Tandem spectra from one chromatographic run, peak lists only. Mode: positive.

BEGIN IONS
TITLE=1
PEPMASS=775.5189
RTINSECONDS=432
89.059 24
133.088 21
213.222 11
271.262 14
275.209 10
309.279 35
772.473 17
772.967 17
773.485 24
775.520 999
END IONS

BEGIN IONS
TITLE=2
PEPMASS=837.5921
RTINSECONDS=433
227.132 7
283.261 14
309.279 29
833.529 47
833.653 11
834.022 7
834.526 55
835.521 35
835.573 22
837.590 999
END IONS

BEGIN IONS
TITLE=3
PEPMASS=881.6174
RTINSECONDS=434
309.280 9
877.522 20
877.603 19
877.666 15
878.038 7
878.547 27
878.615 11
878.657 8
879.544 11
881.617 999
END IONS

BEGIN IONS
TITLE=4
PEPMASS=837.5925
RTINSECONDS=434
133.088 10
283.261 9
309.279 28
651.530 10
833.518 25
833.573 11
833.637 15
834.525 24
835.540 16
837.589 999
END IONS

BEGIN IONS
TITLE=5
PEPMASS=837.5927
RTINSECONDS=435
161.132 7
283.265 8
309.281 23
833.510 22
833.645 13
834.513 15
834.655 14
835.013 10
835.536 17
837.591 999
END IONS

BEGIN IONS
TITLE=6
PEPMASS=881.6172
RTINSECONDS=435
215.128 8
309.281 17
877.504 11
877.579 13
877.660 17
878.580 16
878.661 12
879.534 16
879.596 22
881.617 999
END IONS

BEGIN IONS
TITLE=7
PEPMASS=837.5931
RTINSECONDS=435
133.088 9
307.264 11
833.507 15
833.648 13
834.024 7
834.520 25
834.633 8
835.474 14
835.549 13
837.590 999
END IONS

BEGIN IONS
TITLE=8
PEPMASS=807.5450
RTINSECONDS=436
184.074 28
283.262 25
284.266 13
803.521 15
804.512 28
804.560 15
804.610 15
805.017 18
805.520 22
807.545 999
END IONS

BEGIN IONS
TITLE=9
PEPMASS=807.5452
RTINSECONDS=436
184.072 16
283.263 15
284.269 12
803.509 8
803.595 17
804.517 32
805.021 20
805.514 26
806.000 6
807.546 999
END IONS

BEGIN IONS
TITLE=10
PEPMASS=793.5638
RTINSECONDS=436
89.060 8
309.278 15
789.449 10
789.504 8
789.616 9
790.009 8
790.506 19
791.452 7
791.545 13
793.565 999
END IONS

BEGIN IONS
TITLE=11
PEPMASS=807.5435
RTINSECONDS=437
184.071 18
283.264 14
284.265 8
551.302 14
803.530 8
803.589 11
804.516 49
805.017 27
805.512 17
807.544 999
END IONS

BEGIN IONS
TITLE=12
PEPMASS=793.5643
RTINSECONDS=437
215.128 10
309.278 15
789.437 10
789.483 11
789.518 11
789.991 12
790.471 9
791.543 9
791.999 9
793.565 999
END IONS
